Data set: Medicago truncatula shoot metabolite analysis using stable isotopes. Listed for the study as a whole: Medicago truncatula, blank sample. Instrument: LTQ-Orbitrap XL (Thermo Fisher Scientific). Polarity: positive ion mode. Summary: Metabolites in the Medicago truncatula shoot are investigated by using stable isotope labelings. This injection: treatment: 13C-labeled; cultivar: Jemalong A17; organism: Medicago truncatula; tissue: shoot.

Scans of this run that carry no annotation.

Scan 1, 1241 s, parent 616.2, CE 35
mz = [600.4, 450.3, 439.3, 438.2, 437.2, 436.1, 269.2, 268.1, 262.3, 261.2, 260.2, 259.1, 258.1, 257.1, 256.2, 255.2]
relInt = [10, 4, 8, 11, 14, 7, 6, 5, 5, 12, 23, 42, 71, 100, 62, 26]

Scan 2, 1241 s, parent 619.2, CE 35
mz = [601.3, 600.6, 574.4, 451.3, 440.2, 439.2, 438.2, 437.4, 269.3, 263.2, 262.2, 261.1, 260.1, 259.2, 258.2, 257.2, 256.2, 255.1]
relInt = [9, 6, 3, 6, 6, 12, 11, 8, 8, 6, 10, 17, 22, 60, 91, 100, 39, 11]

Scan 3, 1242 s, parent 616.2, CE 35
mz = [599.3, 598.4, 571.3, 449.3, 441.3, 439.3, 438.3, 437.3, 436.3, 435.2, 269.4, 268.2, 267.2, 265.4, 262.2, 261.2, 260.2, 259.2, 258.2, 257.1, 256.1, 255.2]
relInt = [11, 6, 5, 6, 5, 4, 10, 20, 13, 6, 6, 13, 7, 4, 5, 8, 22, 46, 53, 100, 82, 39]

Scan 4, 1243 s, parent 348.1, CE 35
mz = [330.2, 329.3, 312.3, 311.2, 260.7, 257.0, 243.0, 224.2, 223.1, 210.2, 193.2, 167.2, 166.1, 165.1]
relInt = [13, 6, 6, 3, 7, 3, 100, 3, 6, 4, 3, 7, 12, 4]

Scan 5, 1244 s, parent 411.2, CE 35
mz = [401.9, 393.1, 366.3, 365.4, 233.3, 231.2, 203.1, 201.2]
relInt = [6, 23, 13, 4, 6, 14, 100, 15]

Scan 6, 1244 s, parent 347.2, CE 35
mz = [337.9, 330.0, 329.1, 311.3, 310.0, 256.1, 255.5, 253.2, 224.2, 223.1, 222.2, 210.1, 209.2, 206.2, 205.2, 204.2, 194.1, 193.0, 167.2, 166.2, 165.1, 164.1]
relInt = [9, 7, 100, 40, 6, 22, 7, 7, 7, 23, 22, 14, 16, 5, 6, 8, 5, 4, 14, 41, 39, 6]

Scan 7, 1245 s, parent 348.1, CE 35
mz = [330.2, 329.2, 312.2, 311.2, 260.7, 255.9, 243.0, 223.2, 167.2, 166.2, 165.2]
relInt = [10, 12, 3, 3, 7, 3, 100, 3, 5, 7, 3]

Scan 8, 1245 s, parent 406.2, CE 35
mz = [397.0, 389.9, 389.2, 388.2, 374.2, 371.1, 362.4, 361.3, 360.2, 359.2, 344.2, 343.2, 342.6, 330.0, 325.3, 209.2, 194.1, 193.1, 191.3, 176.1, 175.3, 131.2]
relInt = [15, 9, 8, 36, 7, 4, 6, 17, 4, 4, 5, 6, 4, 4, 5, 100, 6, 10, 5, 3, 5, 6]

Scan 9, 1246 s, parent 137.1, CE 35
mz = [120.0, 118.9, 116.1, 95.0, 91.0, 90.0, 81.0]
relInt = [6, 4, 3, 5, 4, 100, 4]

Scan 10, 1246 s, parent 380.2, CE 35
mz = [372.9, 371.2, 370.2, 366.1, 365.0, 364.4, 363.7, 351.0, 350.1, 347.3, 346.1, 337.4, 336.2, 335.5, 319.1, 309.7, 306.3, 291.3, 245.4, 202.1, 201.2, 200.3]
relInt = [25, 7, 9, 30, 81, 87, 36, 8, 10, 100, 18, 21, 14, 10, 26, 7, 7, 13, 8, 20, 24, 8]

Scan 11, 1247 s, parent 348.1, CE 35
mz = [331.2, 330.2, 329.2, 260.8, 243.0, 167.2, 166.1]
relInt = [4, 11, 10, 9, 100, 4, 4]

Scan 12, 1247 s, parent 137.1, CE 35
mz = [120.0, 119.0, 95.1, 91.0, 90.0, 81.0]
relInt = [7, 5, 5, 4, 100, 4]

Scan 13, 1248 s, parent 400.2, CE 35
mz = [393.5, 392.6, 386.4, 385.4, 384.3, 383.4, 379.0, 370.4, 369.4, 366.1, 357.3, 356.4, 355.6, 340.5, 339.3, 296.0, 256.1, 255.3, 235.2, 234.3, 217.3, 146.1]
relInt = [15, 35, 18, 28, 100, 46, 18, 16, 16, 22, 37, 16, 26, 17, 23, 34, 32, 13, 17, 27, 17, 39]

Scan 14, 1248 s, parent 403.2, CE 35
mz = [394.4, 387.2, 386.2, 385.3, 384.4, 372.2, 371.3, 368.0, 367.1, 358.3, 357.2, 341.3, 340.4, 321.3, 319.2, 297.2, 257.0, 236.2, 235.2, 218.4, 217.2, 146.1]
relInt = [23, 18, 12, 100, 27, 12, 9, 9, 12, 20, 23, 16, 12, 10, 11, 29, 31, 13, 16, 15, 11, 16]

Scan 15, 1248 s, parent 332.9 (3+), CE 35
mz = [459.4, 416.3, 350.2, 324.4, 323.5, 316.3, 315.2, 314.3, 303.3, 289.1, 288.2, 287.2, 286.5, 276.1, 270.2, 269.1, 261.6, 250.3, 190.4, 185.0]
relInt = [3, 7, 3, 3, 5, 5, 28, 21, 3, 12, 9, 13, 4, 3, 3, 11, 100, 13, 5, 3]

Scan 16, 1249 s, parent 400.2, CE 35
mz = [392.4, 385.4, 384.2, 383.0, 366.0, 364.9, 357.3, 356.2, 339.2, 297.2, 296.1, 295.1, 256.1, 255.0, 236.2, 235.2, 234.2, 233.2, 217.2, 216.2, 146.1, 129.0]
relInt = [12, 11, 51, 72, 18, 29, 16, 16, 10, 12, 17, 19, 46, 100, 14, 32, 25, 9, 15, 11, 15, 18]

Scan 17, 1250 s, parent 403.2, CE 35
mz = [394.3, 393.7, 387.0, 386.0, 385.2, 384.4, 371.4, 370.4, 369.4, 367.9, 366.5, 358.2, 357.2, 340.3, 297.2, 296.2, 257.2, 256.3, 236.2, 235.3, 218.1, 146.2]
relInt = [25, 46, 36, 22, 93, 69, 27, 15, 20, 15, 20, 38, 38, 37, 100, 34, 57, 17, 32, 39, 19, 32]

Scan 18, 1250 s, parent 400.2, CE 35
mz = [391.9, 384.4, 383.3, 382.5, 377.5, 369.2, 367.5, 365.3, 357.2, 356.2, 355.3, 340.4, 337.3, 296.3, 295.1, 294.3, 255.2, 254.3, 250.2, 235.2, 234.3, 233.3]
relInt = [26, 14, 70, 32, 10, 8, 9, 11, 11, 37, 14, 9, 8, 9, 100, 15, 29, 17, 10, 9, 9, 14]

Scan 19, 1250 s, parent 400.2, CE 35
mz = [391.5, 390.7, 384.1, 383.3, 382.4, 381.5, 368.4, 367.4, 365.0, 364.2, 356.2, 355.3, 354.3, 353.3, 346.5, 339.1, 338.5, 337.3, 294.1, 293.1, 254.0, 249.2]
relInt = [10, 14, 15, 15, 50, 25, 11, 10, 8, 12, 13, 31, 11, 13, 8, 7, 10, 11, 100, 14, 20, 14]

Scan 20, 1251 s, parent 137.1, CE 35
mz = [120.0, 118.9, 95.0, 91.0, 90.0, 81.0]
relInt = [7, 5, 5, 4, 100, 3]

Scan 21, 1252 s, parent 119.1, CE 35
mz = [118.9, 110.1, 108.5, 107.8, 102.0, 101.0, 100.0, 99.3, 98.4, 97.6, 91.1, 90.1, 89.0, 75.9, 75.0, 74.0, 73.0, 72.0, 69.1, 63.0, 60.0]
relInt = [6, 12, 3, 6, 100, 46, 9, 8, 7, 17, 4, 25, 5, 5, 19, 22, 9, 16, 26, 96, 4]

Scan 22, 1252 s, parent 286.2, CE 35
mz = [286.3, 277.4, 276.7, 272.3, 271.3, 270.1, 269.1, 268.1, 258.1, 257.2, 255.2, 254.5, 250.3, 244.3, 243.5, 242.9, 241.2, 240.1, 223.9, 173.1, 119.1, 86.0]
relInt = [13, 28, 14, 6, 11, 9, 13, 100, 9, 9, 5, 8, 6, 8, 6, 8, 12, 6, 6, 7, 75, 7]

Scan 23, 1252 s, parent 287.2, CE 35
mz = [278.7, 277.9, 273.2, 271.3, 270.3, 269.2, 264.0, 259.3, 258.3, 252.1, 251.2, 246.0, 245.3, 243.1, 242.2, 241.3, 227.2, 225.1, 177.0, 120.1, 119.1, 109.1]
relInt = [5, 31, 4, 6, 12, 100, 7, 8, 11, 5, 10, 8, 6, 5, 4, 8, 5, 5, 18, 6, 78, 7]

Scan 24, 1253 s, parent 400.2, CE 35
mz = [393.5, 392.6, 385.2, 384.3, 383.4, 370.6, 369.3, 366.1, 358.3, 357.2, 356.2, 355.1, 339.2, 297.2, 296.2, 295.3, 256.1, 252.3, 251.2, 235.3, 234.4]
relInt = [4, 5, 4, 14, 9, 3, 3, 3, 9, 28, 7, 3, 5, 4, 100, 20, 5, 4, 9, 4, 6]

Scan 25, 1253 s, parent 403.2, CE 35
mz = [394.0, 386.9, 385.9, 385.1, 367.1, 359.2, 358.2, 357.3, 356.5, 341.3, 340.2, 298.3, 297.2, 296.1, 257.1, 252.3, 236.3, 235.2]
relInt = [8, 6, 4, 24, 4, 9, 30, 8, 3, 4, 9, 4, 100, 16, 5, 12, 7, 8]

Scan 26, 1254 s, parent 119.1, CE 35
mz = [119.0, 110.0, 107.3, 102.0, 101.0, 99.9, 98.6, 97.6, 91.0, 89.9, 89.0, 75.0, 74.0, 73.0, 72.1, 69.1, 62.9, 60.0]
relInt = [4, 9, 4, 71, 33, 7, 6, 7, 3, 15, 5, 14, 11, 5, 11, 22, 100, 6]

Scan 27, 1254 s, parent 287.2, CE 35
mz = [277.9, 273.2, 272.4, 270.1, 269.2, 268.3, 266.7, 259.3, 255.4, 252.1, 251.1, 246.2, 245.3, 244.1, 243.3, 241.2, 240.4, 227.1, 187.2, 177.1, 174.2, 119.0]
relInt = [36, 6, 7, 20, 99, 12, 7, 9, 6, 5, 14, 7, 8, 5, 10, 9, 7, 10, 7, 26, 7, 100]

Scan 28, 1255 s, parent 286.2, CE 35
mz = [277.9, 277.0, 271.3, 270.3, 269.4, 268.3, 263.0, 257.6, 256.3, 251.3, 250.0, 244.3, 243.4, 241.2, 240.3, 235.4, 228.1, 216.4, 214.2, 173.2, 162.3, 119.0]
relInt = [16, 66, 24, 11, 25, 100, 20, 11, 13, 8, 14, 21, 12, 21, 8, 8, 9, 10, 9, 10, 9, 78]

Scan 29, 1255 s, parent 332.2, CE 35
mz = [323.3, 320.1, 315.2, 314.3, 313.6, 312.2, 311.2, 309.4, 303.4, 301.1, 296.2, 288.3, 287.1, 286.5, 285.3, 269.1, 268.4, 259.1, 185.3, 163.9, 146.9, 119.1]
relInt = [31, 7, 19, 100, 12, 7, 12, 11, 15, 10, 15, 15, 98, 43, 10, 23, 9, 10, 8, 7, 67, 33]

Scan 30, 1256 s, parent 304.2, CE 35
mz = [304.4, 295.8, 295.0, 289.3, 287.1, 286.3, 285.6, 283.7, 276.1, 268.1, 263.2, 262.4, 260.2, 259.2, 258.2, 257.3, 245.4, 244.3, 242.4, 241.1, 183.1, 119.1]
relInt = [5, 7, 16, 5, 100, 63, 12, 5, 5, 5, 5, 7, 5, 10, 10, 5, 21, 9, 12, 51, 14, 6]

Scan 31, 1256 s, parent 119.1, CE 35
mz = [119.0, 110.2, 108.3, 107.4, 103.0, 102.0, 100.9, 100.1, 99.3, 98.4, 97.4, 91.1, 90.0, 89.0, 76.0, 75.1, 74.0, 73.0, 72.0, 69.0, 62.9, 60.1]
relInt = [6, 10, 7, 5, 4, 100, 45, 10, 12, 8, 14, 3, 21, 8, 3, 18, 25, 11, 17, 24, 67, 4]

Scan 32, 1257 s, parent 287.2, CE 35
mz = [278.9, 278.0, 273.2, 272.2, 271.2, 270.1, 269.2, 264.0, 259.2, 258.4, 251.3, 246.0, 245.2, 242.2, 241.3, 231.2, 229.1, 225.1, 183.4, 177.2, 148.2, 119.1]
relInt = [9, 52, 15, 10, 6, 21, 100, 7, 18, 9, 18, 8, 11, 9, 16, 6, 6, 8, 6, 22, 6, 62]

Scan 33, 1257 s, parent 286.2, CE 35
mz = [277.3, 276.7, 271.5, 270.6, 269.3, 268.2, 265.4, 264.6, 261.4, 258.1, 257.1, 251.1, 245.1, 244.2, 243.2, 241.2, 240.4, 233.8, 227.2, 225.5, 224.5, 119.1]
relInt = [69, 38, 17, 23, 47, 100, 12, 13, 12, 16, 11, 11, 20, 25, 16, 19, 17, 12, 10, 12, 12, 66]

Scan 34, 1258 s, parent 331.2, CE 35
mz = [322.7, 321.9, 319.9, 314.1, 313.1, 311.4, 309.9, 307.9, 302.8, 299.1, 295.2, 289.4, 287.3, 286.0, 285.0, 283.8, 275.2, 243.1, 224.2, 206.8, 146.8, 119.0]
relInt = [6, 14, 8, 10, 100, 22, 5, 6, 5, 5, 14, 9, 12, 21, 18, 5, 9, 6, 5, 6, 12, 9]

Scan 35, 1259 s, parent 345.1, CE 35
mz = [327.3, 313.1, 206.1, 204.1, 140.1]
relInt = [5, 13, 100, 6, 10]

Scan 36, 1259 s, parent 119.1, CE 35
mz = [110.0, 107.2, 102.0, 100.9, 98.4, 91.1, 90.1, 75.0, 72.0]
relInt = [3, 4, 100, 8, 6, 3, 19, 17, 7]

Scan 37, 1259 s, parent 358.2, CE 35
mz = [342.2, 328.2, 327.2, 326.3, 217.2, 216.2, 215.2, 214.2, 213.2, 212.1, 147.2, 146.1, 145.1]
relInt = [10, 7, 24, 6, 15, 54, 100, 75, 13, 4, 5, 10, 6]

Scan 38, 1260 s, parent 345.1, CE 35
mz = [328.3, 314.2, 313.2, 207.1, 206.2, 205.3, 204.2, 141.1, 140.1]
relInt = [7, 15, 8, 85, 100, 8, 6, 5, 13]

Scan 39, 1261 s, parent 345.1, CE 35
mz = [327.2, 314.2, 313.2, 207.1, 206.1, 204.1, 140.1]
relInt = [4, 5, 12, 26, 100, 6, 12]

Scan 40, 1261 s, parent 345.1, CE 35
mz = [328.2, 314.2, 313.2, 207.1, 206.1, 205.3, 204.1, 141.0, 140.1]
relInt = [8, 18, 8, 100, 93, 9, 7, 5, 14]

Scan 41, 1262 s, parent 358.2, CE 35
mz = [345.3, 342.3, 328.3, 327.3, 217.2, 216.2, 215.2, 214.2, 213.2, 212.2, 147.2, 146.1, 145.2]
relInt = [3, 12, 6, 23, 13, 59, 100, 67, 11, 3, 5, 11, 6]

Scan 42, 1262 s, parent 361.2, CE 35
mz = [343.2, 329.2, 328.2, 327.3, 217.2, 216.2, 215.2, 214.2, 213.2, 147.2, 146.1, 145.2]
relInt = [9, 4, 22, 5, 29, 100, 87, 18, 6, 8, 9, 4]

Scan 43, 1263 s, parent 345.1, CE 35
mz = [327.2, 314.2, 313.2, 207.1, 206.1, 204.1, 140.1]
relInt = [5, 5, 13, 27, 100, 6, 11]

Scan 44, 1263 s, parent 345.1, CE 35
mz = [328.3, 314.2, 313.1, 207.1, 206.1, 204.1, 141.1, 140.1]
relInt = [7, 14, 9, 86, 100, 6, 5, 12]

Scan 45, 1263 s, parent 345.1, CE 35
mz = [329.2, 328.2, 315.2, 314.2, 312.1, 311.3, 258.2, 257.2, 210.2, 209.3, 208.2, 207.2, 206.2, 205.1, 204.2, 142.1, 141.1, 140.1]
relInt = [13, 6, 20, 14, 4, 3, 3, 3, 5, 3, 77, 100, 69, 6, 4, 4, 9, 13]

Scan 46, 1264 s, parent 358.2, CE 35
mz = [350.9, 342.2, 328.2, 327.2, 325.1, 324.3, 315.2, 314.3, 298.3, 297.2, 257.2, 239.1, 217.3, 216.2, 215.2, 214.1, 213.2, 212.1, 147.2, 146.1, 145.1]
relInt = [6, 18, 10, 27, 9, 4, 4, 4, 4, 14, 3, 3, 15, 65, 100, 62, 9, 4, 5, 10, 8]

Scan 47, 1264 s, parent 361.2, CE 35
mz = [352.0, 346.3, 343.2, 329.2, 328.3, 326.1, 325.4, 316.3, 315.2, 299.3, 298.3, 217.3, 216.2, 215.1, 214.3, 213.2, 147.0, 146.1, 145.1]
relInt = [4, 4, 17, 6, 24, 8, 8, 5, 5, 6, 18, 32, 100, 86, 12, 6, 6, 9, 3]

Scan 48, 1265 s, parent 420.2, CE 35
mz = [405.0, 404.1, 403.3, 394.0, 392.9, 387.2, 386.2, 377.2, 376.3, 367.2, 366.3, 365.4, 364.4, 359.3, 358.3, 349.0, 347.9, 347.3, 331.3, 330.2, 244.2, 243.1]
relInt = [9, 11, 12, 8, 4, 100, 96, 5, 6, 11, 13, 11, 4, 4, 4, 23, 22, 4, 26, 24, 4, 5]

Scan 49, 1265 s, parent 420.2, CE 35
mz = [404.0, 403.3, 402.1, 393.0, 386.2, 376.2, 375.4, 365.2, 364.5, 358.4, 348.0, 347.3, 330.2, 329.5, 245.2, 243.3]
relInt = [10, 19, 5, 11, 100, 9, 5, 30, 15, 6, 19, 7, 30, 4, 3, 7]

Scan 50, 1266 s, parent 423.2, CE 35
mz = [414.0, 406.3, 405.4, 404.5, 394.9, 394.1, 388.1, 378.3, 377.3, 368.2, 367.2, 366.4, 360.2, 350.2, 349.4, 332.2, 331.3, 246.3, 245.2, 244.2, 243.2, 187.1]
relInt = [4, 6, 26, 7, 39, 6, 100, 21, 12, 14, 71, 32, 6, 11, 13, 26, 8, 5, 5, 7, 15, 5]

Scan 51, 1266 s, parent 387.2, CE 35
mz = [369.2, 368.3, 358.6, 354.2, 313.1, 312.1, 295.2, 294.1, 277.2, 193.2, 175.2, 132.1, 131.1]
relInt = [6, 4, 3, 4, 100, 62, 6, 3, 4, 4, 3, 4, 3]

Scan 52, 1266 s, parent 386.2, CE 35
mz = [368.1, 367.2, 357.9, 354.2, 353.2, 312.1, 311.1, 294.1, 276.2, 193.2, 192.2, 131.0]
relInt = [8, 3, 4, 4, 6, 100, 42, 6, 3, 4, 3, 3]

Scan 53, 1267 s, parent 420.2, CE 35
mz = [404.9, 403.8, 402.9, 393.8, 387.2, 386.2, 377.2, 376.3, 367.3, 366.4, 365.3, 349.0, 348.0, 347.2, 331.2, 330.2, 329.5, 244.3, 243.2]
relInt = [13, 18, 5, 5, 100, 84, 3, 4, 10, 13, 8, 23, 23, 4, 32, 20, 3, 4, 5]

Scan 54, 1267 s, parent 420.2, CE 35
mz = [412.0, 403.9, 403.2, 402.2, 393.2, 392.5, 386.2, 385.6, 377.3, 376.3, 375.3, 366.3, 365.2, 364.3, 358.3, 347.8, 330.1, 245.2, 243.2]
relInt = [4, 12, 19, 3, 4, 7, 100, 13, 4, 12, 4, 5, 35, 8, 5, 25, 40, 3, 6]

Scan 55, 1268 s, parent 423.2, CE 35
mz = [414.1, 405.6, 405.0, 404.3, 395.3, 394.6, 388.3, 387.3, 382.0, 379.2, 378.3, 377.2, 368.3, 367.2, 366.1, 350.1, 349.3, 332.2, 331.3, 245.3, 244.2, 243.2]
relInt = [7, 37, 13, 10, 12, 22, 90, 21, 8, 8, 32, 18, 13, 100, 57, 16, 19, 32, 8, 8, 8, 24]

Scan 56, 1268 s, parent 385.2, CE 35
mz = [369.2, 368.1, 358.5, 354.3, 313.2, 312.2, 295.2, 277.1, 193.2, 175.2, 132.1, 131.1]
relInt = [8, 3, 6, 3, 100, 59, 6, 4, 5, 4, 4, 4]

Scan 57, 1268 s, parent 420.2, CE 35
mz = [410.8, 403.1, 402.3, 401.7, 391.7, 385.3, 384.2, 383.1, 376.3, 375.3, 374.3, 365.2, 364.2, 363.3, 357.2, 347.1, 346.4, 339.3, 338.3, 329.2, 244.3, 243.3]
relInt = [7, 23, 32, 6, 7, 100, 8, 5, 12, 27, 9, 15, 53, 8, 26, 15, 9, 9, 5, 34, 9, 10]

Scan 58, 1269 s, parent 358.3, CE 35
mz = [340.2, 339.3, 322.1, 321.0, 313.0, 312.0, 214.3, 146.0, 145.0, 127.0, 109.1]
relInt = [6, 7, 3, 4, 34, 38, 4, 7, 100, 17, 22]

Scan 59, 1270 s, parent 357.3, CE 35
mz = [339.2, 320.0, 311.8, 146.0, 145.0, 127.1, 109.1]
relInt = [14, 4, 63, 6, 100, 17, 25]

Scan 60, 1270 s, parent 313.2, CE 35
mz = [304.5, 303.6, 296.2, 295.1, 285.3, 280.6, 277.2, 271.4, 270.5, 269.2, 267.2, 239.1, 223.0, 219.0, 176.1, 175.1, 146.2, 145.0, 132.1, 131.1, 127.2, 109.1]
relInt = [9, 9, 8, 100, 11, 7, 32, 8, 11, 9, 9, 7, 13, 13, 13, 19, 12, 65, 43, 27, 14, 26]
